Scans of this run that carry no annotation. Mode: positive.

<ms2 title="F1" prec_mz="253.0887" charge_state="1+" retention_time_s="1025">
<mz>59.0611 90.9161 95.0858 108.9267 116.9681 126.9370 132.9628 134.9781 150.9556 150.9734 168.9838 193.0026 195.0359 196.0395 211.0306</mz>
<I>999 15 16 607 492 117 173 11 58 40 446 34 427 11 60</I>
</ms2>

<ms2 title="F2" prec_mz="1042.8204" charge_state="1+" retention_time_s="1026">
<mz>79.0548 81.0705 91.0547 93.0703 95.0859 97.0652 109.1013 116.9682 195.0361 282.2789 283.2822 307.2998 308.2944 310.3100 311.3134 324.3257 338.3408 635.5390</mz>
<I>17 23 19 19 20 12 11 19 22 214 13 14 19 999 61 107 19 41</I>
</ms2>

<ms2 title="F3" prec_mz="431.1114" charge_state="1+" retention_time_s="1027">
<mz>116.9681 134.9784 152.9893 165.0908 195.0360 196.0397 237.0826 238.0851</mz>
<I>986 64 37 10 999 12 846 12</I>
</ms2>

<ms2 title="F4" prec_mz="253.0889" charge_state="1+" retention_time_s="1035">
<mz>57.0706 59.0611 90.9163 92.0226 98.9847 108.9267 116.9681 126.9371 132.9628 134.9783 150.9556 150.9728 168.9837 193.0026 195.0359 211.0310</mz>
<I>10 999 26 36 11 674 521 113 174 11 30 20 466 43 405 60</I>
</ms2>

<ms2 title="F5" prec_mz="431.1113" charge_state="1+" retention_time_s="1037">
<mz>116.9681 134.9784 152.9887 195.0359 196.0391 237.0826 238.0854</mz>
<I>999 68 35 983 22 752 26</I>
</ms2>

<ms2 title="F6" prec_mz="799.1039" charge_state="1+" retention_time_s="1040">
<mz>86.0969 92.0239 124.9998 184.0731 195.0355 217.0176 218.0212 235.0281 324.3259 334.2482 393.0365 411.0462 412.0472 500.3890</mz>
<I>22 16 11 158 11 999 25 11 15 10 11 249 18 18</I>
</ms2>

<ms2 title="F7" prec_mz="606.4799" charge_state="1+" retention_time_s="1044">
<mz>57.0707 59.0611 67.0549 69.0705 71.0862 81.0705 83.0859 85.1016 95.0859 97.1015 116.9681 195.0359 196.0391 217.0177 218.0214 268.2994 282.3148 296.3307 300.3256 412.4510 564.6066 565.6111</mz>
<I>47 42 31 46 48 41 30 32 47 29 543 999 27 140 49 62 30 39 27 106 128 81</I>
</ms2>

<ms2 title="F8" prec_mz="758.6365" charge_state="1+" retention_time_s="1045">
<mz>60.0815 67.0549 81.0704 86.0969 104.1076 116.9681 124.9997 134.9786 152.9895 184.0732 185.0766 195.0359 196.0391 299.0617 324.3258 325.3290 337.2740</mz>
<I>16 12 16 104 12 682 54 29 23 613 15 999 31 11 123 11 39</I>
</ms2>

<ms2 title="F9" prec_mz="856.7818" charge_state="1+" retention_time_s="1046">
<mz>68.9640 68.9682 71.0862 85.1016 116.9681 134.9785 184.0736 195.0359 237.0826 312.3620 340.3930 620.7061 621.7091</mz>
<I>16 46 26 11 161 14 11 175 132 24 23 999 175</I>
</ms2>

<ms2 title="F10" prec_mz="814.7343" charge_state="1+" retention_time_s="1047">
<mz>57.0707 67.0549 68.9640 68.9682 71.0862 81.0704 85.1016 86.0969 95.0859 125.0000 184.0731 312.3617 340.3931 620.7060 621.7094</mz>
<I>25 14 16 47 21 15 14 19 17 11 152 24 22 999 148</I>
</ms2>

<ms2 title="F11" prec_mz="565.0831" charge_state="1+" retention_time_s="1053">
<mz>92.0222 116.9680 118.9837 134.9783 152.9888 159.0147 161.0301 184.8554 192.8975 195.0358 196.0394 252.9543 268.9491 295.0014 310.9961 329.0066 353.0435 371.0537 372.0569</mz>
<I>12 654 39 24 18 28 19 39 23 999 29 14 73 12 61 96 26 635 33</I>
</ms2>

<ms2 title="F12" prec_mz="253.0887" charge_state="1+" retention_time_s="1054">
<mz>59.0612 90.9161 92.0196 95.0861 98.9842 108.9268 114.9525 116.9681 126.9370 132.9630 134.9789 150.9557 150.9734 168.9838 193.0029 193.0200 195.0359 211.0310</mz>
<I>999 23 24 10 12 679 11 560 103 151 10 54 30 447 50 14 418 58</I>
</ms2>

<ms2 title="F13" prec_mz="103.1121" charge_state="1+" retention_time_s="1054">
<mz>53.0030 55.0186 58.0659 59.0499 60.0452 60.0533 60.0815 61.0292 72.0815 74.0971 75.1003 82.1037 84.0817 86.0602 92.0200</mz>
<I>277 17 158 128 208 87 51 999 27 480 22 18 24 27 157</I>
</ms2>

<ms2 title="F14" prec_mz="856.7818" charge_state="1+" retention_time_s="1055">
<mz>67.0550 68.9640 68.9682 69.0706 71.0862 79.0548 81.0705 83.0863 85.1017 92.0204 93.0704 95.0861 109.1013 116.9681 134.9786 184.0732 195.0360 237.0827 312.3633 340.3931 620.7061 621.7090</mz>
<I>32 15 45 18 32 13 36 15 19 16 13 43 16 153 14 19 193 140 22 23 999 205</I>
</ms2>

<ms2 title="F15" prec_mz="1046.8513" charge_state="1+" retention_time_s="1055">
<mz>79.0547 81.0703 83.0859 91.0545 93.0702 95.0859 97.0651 116.9680 135.1166 184.0730 195.0358 282.2787 283.2816 308.2939 310.3099 311.3136 324.3254 325.3292 338.3410 366.3719 583.5067 639.5695</mz>
<I>23 37 20 27 27 30 17 103 19 99 87 412 24 37 999 59 220 33 163 176 17 48</I>
</ms2>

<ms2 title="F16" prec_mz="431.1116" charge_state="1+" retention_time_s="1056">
<mz>92.0191 116.9682 134.9785 152.9887 165.0905 195.0360 196.0398 237.0826 238.0860</mz>
<I>20 931 64 32 16 999 32 796 23</I>
</ms2>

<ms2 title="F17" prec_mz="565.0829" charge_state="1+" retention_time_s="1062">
<mz>116.9682 118.9838 134.9784 152.9888 159.0148 161.0302 184.8557 192.8978 195.0360 196.0393 268.9492 295.0018 310.9966 329.0073 353.0433 371.0540 372.0588</mz>
<I>569 37 21 12 27 18 27 19 999 24 66 12 60 86 30 534 24</I>
</ms2>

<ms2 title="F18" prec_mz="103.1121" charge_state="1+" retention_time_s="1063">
<mz>53.0030 58.0659 59.0499 60.0451 60.0532 60.0815 61.0292 67.9899 72.0812 74.0971 84.0816</mz>
<I>334 166 134 225 167 47 999 36 31 442 34</I>
</ms2>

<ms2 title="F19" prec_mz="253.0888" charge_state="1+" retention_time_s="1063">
<mz>59.0612 90.9166 92.0227 108.9268 116.9681 126.9370 132.9629 134.9786 150.9556 150.9739 168.9839 193.0036 193.0206 195.0360 211.0315</mz>
<I>999 22 43 568 518 108 157 13 40 29 453 33 11 458 49</I>
</ms2>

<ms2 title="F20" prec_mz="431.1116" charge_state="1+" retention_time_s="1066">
<mz>92.0220 116.9681 134.9785 152.9887 165.0905 195.0359 196.0390 237.0826</mz>
<I>15 999 78 34 16 988 26 689</I>
</ms2>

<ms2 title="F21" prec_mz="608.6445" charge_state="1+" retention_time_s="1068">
<mz>57.0706 58.0659 59.0611 60.0645 71.0861 81.0705 85.1017 89.0601 102.0554 284.3294 285.3334 296.3318 328.3202 340.3955 341.3971 550.5930 578.5876</mz>
<I>41 15 999 11 37 11 23 18 29 23 23 15 24 12 15 19 12</I>
</ms2>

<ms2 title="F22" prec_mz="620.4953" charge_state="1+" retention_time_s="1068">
<mz>57.0707 68.9680 69.0705 71.0863 85.1017 92.0234 116.9681 134.9784 152.9887 195.0359 196.0396 269.3030 312.3620 338.3777 426.4667</mz>
<I>23 13 15 28 15 11 624 23 17 999 25 14 11 17 72</I>
</ms2>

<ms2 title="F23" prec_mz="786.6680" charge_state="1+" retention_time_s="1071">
<mz>60.0815 86.0969 92.0218 116.9681 124.9997 134.9782 152.9889 184.0731 185.0765 195.0359 196.0393</mz>
<I>21 85 19 635 52 27 24 532 20 999 18</I>
</ms2>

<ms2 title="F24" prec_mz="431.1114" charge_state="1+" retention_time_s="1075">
<mz>83.8836 85.0650 90.9771 92.0187 92.0246 114.8627 115.9806 116.9681 134.9786 152.9893 165.0914 195.0091 195.0359 196.0401 237.0826 237.1069 238.0864 305.0410</mz>
<I>11 17 12 45 40 12 11 981 76 45 12 14 999 23 778 18 14 12</I>
</ms2>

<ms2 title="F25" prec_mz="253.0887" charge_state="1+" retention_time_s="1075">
<mz>59.0612 90.9163 92.0191 92.0251 108.9268 116.9681 126.9369 132.9628 150.9556 150.9735 168.9837 193.0023 195.0358 211.0310</mz>
<I>999 12 28 11 391 461 62 95 38 13 270 38 411 26</I>
</ms2>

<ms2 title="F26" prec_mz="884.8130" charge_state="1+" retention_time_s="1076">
<mz>71.0862 72.0783 72.0829 81.0704 85.1018 95.0860 116.9681 134.9784 195.0359 237.0826 340.3933 586.4810 648.7373 649.7403</mz>
<I>20 16 46 11 12 12 139 13 184 138 40 11 999 211</I>
</ms2>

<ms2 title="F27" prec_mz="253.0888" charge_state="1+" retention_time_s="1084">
<mz>59.0612 90.9163 92.0225 108.9268 116.9681 126.9371 132.9629 150.9557 150.9740 168.9838 193.0031 195.0360 211.0312</mz>
<I>999 27 36 569 539 107 150 40 21 426 33 409 53</I>
</ms2>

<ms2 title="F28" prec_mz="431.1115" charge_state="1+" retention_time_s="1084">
<mz>85.0653 92.0199 116.9681 134.9787 152.9890 165.0909 195.0360 196.0396 237.0826 238.0857</mz>
<I>10 39 949 66 39 12 999 26 733 23</I>
</ms2>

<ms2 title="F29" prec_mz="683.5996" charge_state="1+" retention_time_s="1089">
<mz>55.0187 57.0707 61.0113 71.0861 73.0290 85.1017 87.0267 89.0061 92.0222 105.0007 115.0214 133.0318 143.0160 144.0189 161.0264 179.0374 413.3079 414.3087</mz>
<I>505 26 19 23 77 19 18 487 12 20 317 16 999 24 94 17 256 39</I>
</ms2>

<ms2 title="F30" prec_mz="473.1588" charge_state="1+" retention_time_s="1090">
<mz>59.0612 80.9629 92.0181 92.0235 116.9681 134.9786 152.9891 195.0360 196.0383 237.0826 238.0864</mz>
<I>21 12 16 50 958 86 19 999 17 858 30</I>
</ms2>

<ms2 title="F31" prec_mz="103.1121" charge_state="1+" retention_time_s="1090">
<mz>53.0030 58.0659 59.0500 60.0451 60.0532 61.0292 74.0970 92.0216</mz>
<I>232 93 65 146 100 999 314 478</I>
</ms2>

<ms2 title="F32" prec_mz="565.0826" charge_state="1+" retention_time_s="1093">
<mz>116.9681 118.9838 134.9783 152.9889 159.0149 161.0307 184.8558 192.8970 195.0359 196.0396 252.9550 268.9492 295.0020 310.9961 329.0074 353.0427 371.0538 372.0571</mz>
<I>610 38 25 15 34 17 32 29 999 29 13 69 16 64 101 25 772 40</I>
</ms2>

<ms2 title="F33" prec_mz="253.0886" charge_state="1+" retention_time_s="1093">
<mz>59.0611 90.9166 95.0859 108.9267 116.9681 126.9369 132.9628 134.9784 150.9554 150.9732 168.9837 193.0027 195.0360 211.0312</mz>
<I>999 11 12 603 533 99 150 24 29 36 396 34 402 36</I>
</ms2>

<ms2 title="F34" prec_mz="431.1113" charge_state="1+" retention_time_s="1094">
<mz>92.0218 116.9681 118.9837 134.9783 152.9889 165.0907 194.0521 195.0360 196.0392 237.0826 238.0855</mz>
<I>10 881 10 55 34 27 22 999 30 664 29</I>
</ms2>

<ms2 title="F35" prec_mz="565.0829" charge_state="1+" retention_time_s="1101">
<mz>116.9681 118.9837 134.9783 152.9886 159.0148 161.0303 184.8559 192.8970 195.0359 196.0393 252.9542 268.9493 295.0003 310.9968 329.0064 353.0432 371.0538 372.0571</mz>
<I>619 37 26 18 34 17 35 26 999 22 13 64 12 55 85 24 591 24</I>
</ms2>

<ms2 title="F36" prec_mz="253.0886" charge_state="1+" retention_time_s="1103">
<mz>59.0612 90.9161 108.9268 116.9681 126.9371 132.9629 134.9786 150.9558 150.9730 168.9838 193.0021 195.0360 211.0311</mz>
<I>999 11 577 515 104 146 12 41 31 396 22 434 62</I>
</ms2>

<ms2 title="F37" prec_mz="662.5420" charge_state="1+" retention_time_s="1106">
<mz>57.0706 71.0863 92.0244 116.9681 134.9781 147.1168 152.9888 161.1318 195.0359 196.0392 296.3305 324.3608 327.0784 338.3764 356.3875 369.3516 383.1395 439.2021 468.5137 469.5165 495.2672 607.3877</mz>
<I>14 12 12 598 23 14 17 11 999 32 33 24 18 22 20 49 17 24 102 13 40 15</I>
</ms2>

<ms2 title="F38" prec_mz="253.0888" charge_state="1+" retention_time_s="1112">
<mz>59.0612 90.9167 92.0212 108.9268 116.9681 126.9373 132.9628 134.9790 150.9556 150.9737 152.9896 168.9838 193.0033 195.0361 196.0399 211.0307</mz>
<I>999 19 11 472 460 86 120 22 38 18 12 397 24 473 10 53</I>
</ms2>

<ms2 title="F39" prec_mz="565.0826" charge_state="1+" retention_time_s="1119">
<mz>116.9681 118.9838 134.9784 152.9893 159.0148 161.0303 184.8560 192.8969 195.0359 196.0391 268.9494 284.9452 310.9962 329.0072 353.0436 371.0539 372.0581</mz>
<I>600 45 22 11 30 16 36 18 999 27 65 11 55 86 31 680 39</I>
</ms2>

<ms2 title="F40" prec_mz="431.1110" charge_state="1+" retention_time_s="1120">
<mz>92.0203 116.9681 134.9783 152.9888 194.0519 195.0359 196.0391 237.0826 238.0867</mz>
<I>50 920 50 36 23 999 10 714 25</I>
</ms2>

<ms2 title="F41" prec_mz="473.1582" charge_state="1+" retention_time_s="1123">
<mz>59.0612 69.9434 103.0760 116.9681 134.9784 152.9889 195.0358 196.0389 237.0826 238.0863 413.2635</mz>
<I>12 11 10 936 97 44 999 14 749 38 13</I>
</ms2>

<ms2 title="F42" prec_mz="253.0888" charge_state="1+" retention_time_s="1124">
<mz>59.0612 90.9165 108.9268 116.9681 126.9371 132.9629 134.9787 150.9557 150.9734 168.9838 193.0027 193.0184 195.0360 211.0316</mz>
<I>999 23 763 500 135 165 14 44 39 562 48 15 455 66</I>
</ms2>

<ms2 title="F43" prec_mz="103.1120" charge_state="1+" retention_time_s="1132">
<mz>53.0031 53.9984 58.0659 59.0499 60.0452 60.0533 60.0815 61.0292 67.9899 74.0970 88.0720 90.0582 92.0232</mz>
<I>290 22 72 159 222 136 35 999 41 93 16 19 27</I>
</ms2>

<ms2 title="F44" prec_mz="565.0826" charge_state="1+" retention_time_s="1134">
<mz>92.0222 116.9681 118.9837 134.9783 152.9891 159.0150 161.0306 184.8557 192.8972 195.0359 196.0390 252.9555 268.9492 295.0015 310.9962 329.0070 353.0441 371.0539 372.0555</mz>
<I>22 629 47 26 16 37 15 30 25 999 29 12 67 13 52 80 30 582 25</I>
</ms2>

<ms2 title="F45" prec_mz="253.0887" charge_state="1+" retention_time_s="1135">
<mz>59.0611 92.0188 92.0248 108.9267 116.9681 126.9368 132.9629 150.9561 168.9837 193.0036 195.0359 211.0318</mz>
<I>999 19 13 305 498 38 54 32 243 25 428 30</I>
</ms2>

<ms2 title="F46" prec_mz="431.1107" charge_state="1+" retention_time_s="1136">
<mz>85.0653 116.9681 134.9785 152.9891 165.0916 194.0524 195.0359 196.0396 237.0827 238.0858</mz>
<I>11 941 67 36 10 24 999 25 670 32</I>
</ms2>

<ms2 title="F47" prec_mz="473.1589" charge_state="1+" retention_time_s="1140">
<mz>92.0197 116.9681 134.9788 152.9889 195.0359 196.0382 237.0576 237.0826 238.0860</mz>
<I>16 973 68 34 999 11 13 795 41</I>
</ms2>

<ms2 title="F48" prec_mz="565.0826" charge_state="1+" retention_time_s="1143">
<mz>116.9681 118.9837 134.9781 152.9886 159.0147 161.0302 184.8557 192.8975 195.0359 196.0391 252.9554 268.9491 295.0014 310.9963 329.0068 353.0434 371.0538 372.0577</mz>
<I>650 45 26 20 24 21 29 25 999 27 11 67 10 54 79 28 547 26</I>
</ms2>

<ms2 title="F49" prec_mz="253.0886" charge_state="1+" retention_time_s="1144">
<mz>59.0611 92.0180 92.0238 108.9267 116.9681 126.9372 132.9632 134.9776 150.9555 168.9838 193.0023 195.0359 211.0312</mz>
<I>999 14 18 211 514 33 35 10 24 164 30 435 27</I>
</ms2>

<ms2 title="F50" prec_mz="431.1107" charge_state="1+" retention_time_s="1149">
<mz>92.0185 92.0248 116.9681 134.9783 152.9886 194.0524 195.0359 196.0394 237.0826 238.0859 370.3530</mz>
<I>16 10 999 57 35 27 936 22 608 19 13</I>
</ms2>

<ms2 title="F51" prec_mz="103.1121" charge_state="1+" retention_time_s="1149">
<mz>53.0030 55.0185 58.0658 59.0499 60.0451 60.0532 60.0815 61.0292 67.9896 72.0813 74.0971 75.1003</mz>
<I>326 19 119 204 264 195 35 999 23 19 291 23</I>
</ms2>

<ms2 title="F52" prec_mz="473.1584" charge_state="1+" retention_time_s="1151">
<mz>116.9681 117.9714 134.9782 152.9890 195.0359 196.0393 237.0826 238.0858 413.2652</mz>
<I>976 14 75 35 999 25 758 37 11</I>
</ms2>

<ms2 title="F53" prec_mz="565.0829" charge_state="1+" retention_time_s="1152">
<mz>116.9681 118.9836 134.9783 152.9889 159.0147 161.0302 184.8558 192.8969 195.0359 196.0397 268.9491 295.0025 310.9966 329.0067 353.0426 371.0539 372.0570</mz>
<I>527 35 20 12 28 23 35 28 999 23 65 14 57 90 24 613 31</I>
</ms2>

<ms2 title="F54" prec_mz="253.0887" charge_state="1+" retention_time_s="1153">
<mz>59.0612 90.9162 98.9845 108.9268 116.9681 126.9371 132.9630 134.9783 150.9557 150.9733 168.9838 193.0027 195.0359 211.0306</mz>
<I>999 32 14 991 529 140 225 24 49 41 771 32 455 90</I>
</ms2>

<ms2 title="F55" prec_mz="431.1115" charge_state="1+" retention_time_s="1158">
<mz>92.0205 116.9681 134.9786 152.9890 194.0521 195.0359 196.0396 237.0826 238.0860</mz>
<I>23 835 58 33 14 999 24 777 23</I>
</ms2>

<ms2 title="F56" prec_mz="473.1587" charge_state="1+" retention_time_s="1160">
<mz>59.0611 92.0199 116.9681 134.9785 152.9889 195.0359 196.0398 237.0825 238.0854 413.2664</mz>
<I>14 15 956 80 30 999 22 683 31 14</I>
</ms2>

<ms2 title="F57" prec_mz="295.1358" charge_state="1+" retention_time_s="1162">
<mz>59.0609 62.9159 67.0548 69.0705 71.0860 84.9859 90.9771 92.0175 92.0228 93.0706 107.0856 116.9681 134.9784 135.1170 149.1337 195.0361 237.0824 277.2160</mz>
<I>31 28 32 26 58 28 158 46 159 26 28 882 37 31 35 999 674 162</I>
</ms2>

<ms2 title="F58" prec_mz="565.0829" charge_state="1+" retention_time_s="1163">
<mz>116.9681 118.9838 134.9784 152.9885 159.0148 161.0304 184.8559 192.8977 195.0358 196.0393 252.9539 268.9491 284.9452 295.0017 310.9964 329.0065 353.0440 371.0537 371.0896 372.0578</mz>
<I>544 41 27 19 34 18 32 21 999 20 12 73 11 13 54 94 27 654 11 29</I>
</ms2>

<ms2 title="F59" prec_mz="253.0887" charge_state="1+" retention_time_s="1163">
<mz>59.0612 90.9164 108.9268 116.9682 126.9372 132.9628 134.9791 150.9556 150.9735 152.9893 168.9838 184.9859 193.0030 195.0361 196.0392 211.0308</mz>
<I>999 12 739 537 108 143 12 42 32 12 563 10 33 490 11 68</I>
</ms2>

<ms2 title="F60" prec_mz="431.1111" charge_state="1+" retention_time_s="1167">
<mz>116.9681 134.9782 152.9892 165.0908 194.0521 195.0359 196.0394 237.0826 238.0856 370.3532</mz>
<I>924 49 32 10 51 999 27 694 31 45</I>
</ms2>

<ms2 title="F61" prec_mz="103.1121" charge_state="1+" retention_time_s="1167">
<mz>53.0030 53.9981 54.0108 55.0185 56.9709 58.0659 59.0500 60.0452 60.0532 61.0292 67.9899 73.9074 74.0970 78.0471 84.0812 92.0183 92.0234</mz>
<I>294 15 21 29 16 74 150 258 159 999 33 18 102 23 40 25 32</I>
</ms2>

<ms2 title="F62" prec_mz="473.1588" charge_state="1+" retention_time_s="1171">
<mz>116.9681 134.9785 152.9890 195.0360 196.0390 237.0826 238.0858 413.2646</mz>
<I>919 67 44 999 23 768 31 18</I>
</ms2>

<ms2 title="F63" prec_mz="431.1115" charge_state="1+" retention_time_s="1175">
<mz>92.0202 116.9681 134.9784 152.9886 195.0359 196.0387 237.0825 238.0854</mz>
<I>26 879 56 30 999 17 715 25</I>
</ms2>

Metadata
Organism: Homo sapiens
Instrument: Q-Exactive MS
Study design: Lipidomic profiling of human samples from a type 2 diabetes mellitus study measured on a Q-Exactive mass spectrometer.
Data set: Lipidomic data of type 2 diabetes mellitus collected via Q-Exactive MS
